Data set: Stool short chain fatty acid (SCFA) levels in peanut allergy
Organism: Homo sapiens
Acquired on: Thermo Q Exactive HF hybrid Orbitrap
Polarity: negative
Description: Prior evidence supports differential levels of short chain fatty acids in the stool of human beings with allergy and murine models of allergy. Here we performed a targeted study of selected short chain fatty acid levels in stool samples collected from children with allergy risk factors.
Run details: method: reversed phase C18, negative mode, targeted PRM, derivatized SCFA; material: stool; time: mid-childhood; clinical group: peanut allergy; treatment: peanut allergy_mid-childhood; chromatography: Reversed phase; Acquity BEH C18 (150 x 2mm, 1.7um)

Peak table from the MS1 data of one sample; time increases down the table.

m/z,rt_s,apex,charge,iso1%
188.0670,295,2.4e4,-,-
286.0948,295,2.3e4,-,-
187.0386,295,2.2e4,-,-
323.1110,295,2.1e4,-,-
290.1009,295,2.1e4,-,-
192.0602,295,2.0e4,-,-
173.0228,295,2.0e4,-,-
294.1210,295,2.0e4,-,-
267.1100,295,2.0e4,-,-
358.1273,295,1.8e4,-,-
281.1005,295,1.8e4,-,-
205.0840,295,1.8e4,-,-
261.0994,295,1.8e4,-,-
218.0568,295,1.8e4,-,-
347.1111,295,1.8e4,-,-
342.1320,295,1.7e4,-,-
267.0849,295,1.6e4,-,-
176.9596,295,1.5e4,-,-
259.0838,295,1.5e4,-,-
161.0554,295,2.3e4,-,-
182.0467,295,2.0e4,-,-
228.0522,295,1.7e4,-,-
249.1104,295,1.6e4,-,-
163.0697,296,1.9e4,-,-
304.1164,296,1.8e4,-,-
194.0929,296,1.8e4,-,-
186.0247,296,1.8e4,-,-
160.0701,296,1.6e4,-,-
226.0499,296,1.6e4,-,-
229.9875,296,1.6e4,-,-
156.0486,296,2.0e4,-,-
229.9159,296,1.3e4,-,-
237.9301,296,1.6e4,-,-
182.0927,296,1.5e4,-,-
199.0734,297,2.6e4,-,-
206.0758,297,2.3e4,-,-
209.1039,297,2.1e4,-,-
306.1209,297,1.7e4,-,-
288.1216,297,1.7e4,-,-
225.0549,297,1.6e4,-,-
258.0634,297,1.6e4,-,-
237.8879,297,1.5e4,-,-
182.9210,297,2.4e4,-,-
256.0688,297,1.7e4,-,-
243.0886,298,2.0e4,-,-
281.1006,298,1.6e4,-,-
158.0561,298,3.3e4,-,-
241.0498,298,2.9e4,-,-
272.0902,298,2.3e4,-,-
181.0360,298,1.9e4,-,-
209.0176,298,1.8e4,-,-
249.0740,298,2.3e4,-,-
154.9896,298,1.5e4,-,-
342.1321,298,1.5e4,-,-
295.1055,298,1.3e4,-,-
365.8839,298,2.2e4,-,-
194.0759,298,2.1e4,-,-
353.8962,298,1.9e4,-,-
160.0144,298,1.6e4,-,-
272.1155,298,1.6e4,-,-
223.0735,298,1.6e4,-,-
309.0955,299,1.9e4,-,-
216.9368,299,1.6e4,-,-
333.0955,299,1.6e4,-,-
248.8999,299,1.6e4,-,-
158.0562,299,3.2e4,-,-
288.9366,299,1.8e4,-,-
212.9826,299,1.7e4,-,-
199.0731,299,2.6e4,-,-
329.1005,299,2.2e4,-,-
152.0013,299,2.1e4,-,-
188.0823,299,1.8e4,-,-
318.0957,299,1.7e4,-,-
232.9443,299,1.7e4,-,-
197.0561,299,1.7e4,-,-
295.1161,299,1.5e4,-,-
267.0849,299,1.4e4,-,-
172.0720,300,2.2e4,-,-
208.9337,300,2.1e4,-,-
182.9210,300,2.0e4,-,-
212.9789,300,1.7e4,-,-
193.0361,300,1.9e4,-,-
271.9211,300,1.5e4,-,-
254.0785,300,1.5e4,-,-
250.1448,300,1.5e4,-,-
182.9210,301,2.6e4,-,-
220.1466,301,1.8e4,-,-
237.9301,301,1.8e4,-,-
227.7936,301,1.5e4,-,-
259.8162,302,1.8e4,-,-
208.9337,302,1.7e4,-,-
203.0337,302,1.5e4,-,-
202.0830,302,1.5e4,-,-
265.1056,302,2.3e4,-,-
226.0579,302,2.1e4,-,-
287.1263,302,1.8e4,-,-
238.0733,302,1.7e4,-,-
313.1167,302,1.4e4,-,-
280.1052,303,3.6e4,-,-
294.1210,303,2.1e4,-,-
161.0555,303,1.9e4,-,-
171.0305,303,1.8e4,-,-
323.1110,303,1.8e4,-,-
192.0601,303,1.7e4,-,-
333.1319,303,1.5e4,-,-
277.0943,303,1.5e4,-,-
233.0789,303,3.8e4,-,-
297.1106,303,2.0e4,-,-
228.0987,303,1.9e4,-,-
330.1322,303,1.8e4,-,-
320.1113,303,1.8e4,-,-
288.1216,303,1.7e4,-,-
217.0496,303,1.6e4,-,-
340.1165,303,1.5e4,-,-
260.0900,303,1.4e4,-,-
204.0355,303,2.0e4,-,-
347.1111,303,1.9e4,-,-
358.1273,304,1.7e4,-,-
214.0387,304,1.7e4,-,-
174.0511,304,1.6e4,-,-
203.0762,304,1.6e4,-,-
284.1002,304,1.6e4,-,-
244.0947,304,1.5e4,-,-
226.0498,304,1.5e4,-,-
247.0948,304,4.3e4,-,-
176.0225,304,4.0e4,-,-
239.1050,304,1.9e4,-,-
163.0271,304,1.7e4,-,-
228.0522,304,1.6e4,-,-
209.1039,304,1.6e4,-,-
288.9366,304,1.6e4,-,-
212.9825,304,1.6e4,-,-
161.0558,304,2.0e4,-,-
205.0839,304,1.8e4,-,-
173.0228,304,1.8e4,-,-
257.9582,304,1.5e4,-,-
216.8298,304,2.3e4,-,-
188.0669,304,2.0e4,-,-
272.1155,304,1.7e4,-,-
289.9368,305,2.1e4,-,-
220.1466,305,1.9e4,-,-
329.1006,305,1.6e4,-,-
183.0768,305,1.4e4,-,-
237.8879,305,1.3e4,-,-
160.0144,305,1.6e4,-,-
172.8672,306,1.4e4,-,-
193.0361,306,2.0e4,-,-
239.1050,306,1.4e4,-,-
163.0697,306,1.4e4,-,-
158.0559,307,2.6e4,-,-
267.1100,307,1.9e4,-,-
226.9273,307,1.6e4,-,-
167.8359,307,1.6e4,-,-
271.9212,307,1.5e4,-,-
208.9336,307,2.2e4,-,-
306.0845,307,1.8e4,-,-
281.1005,307,1.8e4,-,-
228.0987,307,1.6e4,-,-
310.1160,307,1.5e4,-,-
333.1318,307,1.4e4,-,-
195.0018,307,1.3e4,-,-
151.0697,307,1.8e4,-,-
254.0784,307,1.5e4,-,-
324.1216,307,1.4e4,-,-
228.9633,307,1.4e4,-,-
208.9331,308,2.1e4,-,-
188.0671,308,1.8e4,-,-
265.9107,308,1.6e4,-,-
333.0954,308,1.5e4,-,-
194.0929,308,1.9e4,-,-
290.8539,308,1.2e4,-,-
186.0248,308,1.4e4,-,-
158.0561,309,3.2e4,-,-
163.0261,309,2.6e4,-,-
284.0901,309,2.4e4,-,-
161.0555,309,2.3e4,-,-
188.0665,309,2.0e4,-,-
280.0688,309,1.8e4,-,-
239.1050,309,1.7e4,-,-
203.0337,309,1.7e4,-,-
174.0512,309,1.6e4,-,-
225.0549,309,1.5e4,-,-
326.1009,309,1.4e4,-,-
223.0736,309,1.4e4,-,-
260.0900,309,1.4e4,-,-
232.9443,309,1.3e4,-,-
212.9825,309,1.7e4,-,-
229.9368,309,1.5e4,-,-
320.1001,309,1.5e4,-,-
234.9116,309,1.4e4,-,-
196.8940,309,1.4e4,-,-
250.0580,309,1.7e4,-,-
231.0523,309,1.6e4,-,-
192.0602,309,1.6e4,-,-
150.9459,310,1.9e4,-,-
194.0759,310,1.7e4,-,-
160.0144,310,1.4e4,-,-
254.1047,310,1.4e4,-,-
237.8880,310,1.5e4,-,-
168.9886,310,1.5e4,-,-
208.9338,310,2.0e4,-,-
163.8965,310,1.7e4,-,-
227.7935,310,1.5e4,-,-
201.8015,311,2.1e4,-,-
188.0667,311,1.7e4,-,-
248.8999,311,1.6e4,-,-
154.9227,311,1.4e4,-,-
199.8989,311,1.3e4,-,-
199.0468,311,2.0e4,-,-
306.0846,311,1.8e4,-,-
216.9368,311,1.7e4,-,-
194.9880,311,1.5e4,-,-
275.8798,311,1.8e4,-,-
228.9634,311,1.3e4,-,-
206.0758,311,1.6e4,-,-
181.0360,311,1.6e4,-,-
193.0361,312,1.7e4,-,-
160.8918,312,1.3e4,-,-
182.8993,312,1.3e4,-,-
173.0228,312,1.6e4,-,-
252.1002,312,1.4e4,-,-
263.1038,312,3.7e4,-,-
360.1056,312,2.4e4,-,-
161.0556,312,1.9e4,-,-
320.1113,312,1.6e4,-,-
186.0247,312,1.5e4,-,-
270.0845,312,1.5e4,-,-
236.1151,312,1.3e4,-,-
261.1106,312,3.5e4,-,-
287.1263,312,2.2e4,-,-
186.0436,312,2.0e4,-,-
243.0886,312,1.8e4,-,-
318.0956,312,1.6e4,-,-
275.9061,312,1.6e4,-,-
164.8353,312,1.6e4,-,-
340.1164,312,1.5e4,-,-
355.1275,312,1.5e4,-,-
160.0701,312,1.4e4,-,-
188.0665,313,2.2e4,-,-
170.0118,313,1.9e4,-,-
218.0335,313,1.9e4,-,-
205.0839,313,1.6e4,-,-
238.0733,313,1.5e4,-,-
158.0561,313,2.8e4,-,-
222.0518,313,1.9e4,-,-
190.0809,313,1.9e4,-,-
358.1272,313,1.5e4,-,-
280.0953,313,1.4e4,-,-
190.8878,313,1.2e4,-,-
330.1321,313,1.8e4,-,-
226.0499,313,1.8e4,-,-
194.0929,313,1.7e4,-,-
259.0838,313,1.6e4,-,-
223.0735,313,1.6e4,-,-
178.0808,313,1.4e4,-,-
342.1322,313,1.4e4,-,-
271.9211,314,1.6e4,-,-
202.9284,314,1.5e4,-,-
306.1209,314,1.7e4,-,-
275.1264,314,1.5e4,-,-
325.1168,314,1.5e4,-,-
203.0762,314,1.4e4,-,-
229.9368,314,1.3e4,-,-
172.0719,315,2.3e4,-,-
180.9574,315,1.5e4,-,-
182.8993,315,1.4e4,-,-
226.9273,315,1.6e4,-,-
228.0987,315,1.4e4,-,-
160.8918,315,1.2e4,-,-
288.9366,316,1.7e4,-,-
286.0948,316,2.2e4,-,-
280.0687,316,1.6e4,-,-
227.7935,316,1.5e4,-,-
274.1060,316,2.2e4,-,-
261.0994,316,1.7e4,-,-
171.0305,316,1.7e4,-,-
194.0929,316,1.7e4,-,-
171.0767,316,1.5e4,-,-
204.0774,317,3.5e4,-,-
188.0666,317,1.9e4,-,-
206.0758,317,1.9e4,-,-
150.0299,317,1.9e4,-,-
172.0720,317,1.8e4,-,-
310.1060,317,1.8e4,-,-
323.1109,317,1.8e4,-,-
161.0549,317,1.7e4,-,-
228.0523,317,1.7e4,-,-
215.0786,317,1.6e4,-,-
294.1210,317,1.5e4,-,-
224.0939,317,1.4e4,-,-
252.1003,317,1.5e4,-,-
203.0337,317,1.5e4,-,-
182.0927,317,1.4e4,-,-
182.8994,317,1.3e4,-,-
185.0674,317,1.9e4,-,-
214.0387,317,1.8e4,-,-
170.0119,317,1.6e4,-,-
378.9188,318,1.4e4,-,-
192.0601,318,1.6e4,-,-
228.9633,318,1.3e4,-,-
158.0561,318,3.1e4,-,-
243.0886,318,1.9e4,-,-
211.0622,318,1.8e4,-,-
280.0953,318,1.6e4,-,-
239.0683,318,1.5e4,-,-
254.1047,318,1.5e4,-,-
226.0467,318,1.4e4,-,-
333.0955,318,1.3e4,-,-
162.0494,319,1.9e4,-,-
205.0839,319,1.7e4,-,-
272.1155,319,1.5e4,-,-
256.0688,319,1.5e4,-,-
264.0819,319,3.4e4,-,-
270.0998,319,2.2e4,-,-
249.0740,319,1.9e4,-,-
161.0556,319,1.9e4,-,-
244.0947,319,1.8e4,-,-
320.1114,319,1.7e4,-,-
346.1271,319,1.7e4,-,-
330.1322,319,1.7e4,-,-
238.0733,319,1.6e4,-,-
299.1263,319,1.5e4,-,-
294.1209,319,1.5e4,-,-
173.0228,319,1.5e4,-,-
218.0335,319,1.3e4,-,-
342.1321,320,1.9e4,-,-
152.0013,320,1.8e4,-,-
160.0701,320,1.8e4,-,-
325.1168,320,1.8e4,-,-
188.0670,320,1.7e4,-,-
228.0988,320,1.6e4,-,-
340.1165,320,1.6e4,-,-
306.0845,320,1.3e4,-,-
182.0928,320,1.5e4,-,-
296.1265,320,1.4e4,-,-
203.8685,320,2.5e4,-,-
151.0697,320,1.8e4,-,-
221.0789,320,1.8e4,-,-
324.1216,320,1.7e4,-,-
209.1039,320,1.7e4,-,-
216.0624,320,1.6e4,-,-
260.0901,320,1.6e4,-,-
280.0953,320,1.5e4,-,-
188.0661,321,1.8e4,-,-
181.0360,321,1.2e4,-,-
265.9106,321,1.6e4,-,-
163.8965,321,1.4e4,-,-
227.7934,321,1.4e4,-,-
227.9664,321,1.2e4,-,-
265.1056,322,1.6e4,-,-
211.0622,322,1.5e4,-,-
161.0549,322,1.4e4,-,-
156.9149,322,1.1e4,-,-
202.9284,322,1.5e4,-,-
182.9210,323,2.3e4,-,-
167.8358,323,1.6e4,-,-
169.8327,323,1.3e4,-,-
159.8930,323,1.2e4,-,-
244.0946,323,1.1e4,-,-
271.9211,323,1.7e4,-,-
299.1262,323,1.4e4,-,-
247.9236,323,1.3e4,-,-
378.9186,324,1.5e4,-,-
218.0335,324,1.4e4,-,-
255.1099,324,1.3e4,-,-
229.9368,324,1.9e4,-,-
210.9400,324,1.4e4,-,-
234.9115,324,1.3e4,-,-
281.1004,324,1.1e4,-,-
159.9809,324,1.5e4,-,-
243.0886,324,1.8e4,-,-
161.0556,324,1.5e4,-,-
294.1209,324,1.4e4,-,-
360.1053,325,2.9e4,-,-
188.0668,325,1.9e4,-,-
175.0272,325,1.7e4,-,-
170.0118,325,1.6e4,-,-
172.0719,325,1.6e4,-,-
324.1216,325,1.4e4,-,-
174.0510,325,1.4e4,-,-
194.0758,325,1.3e4,-,-
309.0954,325,1.3e4,-,-
272.1154,325,1.5e4,-,-
204.9342,325,1.4e4,-,-
212.9824,325,1.4e4,-,-
283.1051,325,1.3e4,-,-
218.9455,325,1.4e4,-,-
250.0580,325,1.4e4,-,-
193.0362,325,1.3e4,-,-
237.8878,325,1.3e4,-,-
239.0684,326,2.1e4,-,-
216.0623,326,1.7e4,-,-
244.0947,326,1.6e4,-,-
176.0934,326,1.6e4,-,-
290.1009,326,1.6e4,-,-
206.0759,326,1.4e4,-,-
150.0299,326,1.4e4,-,-
313.1168,326,1.4e4,-,-
228.0522,326,1.3e4,-,-
313.1056,326,1.6e4,-,-
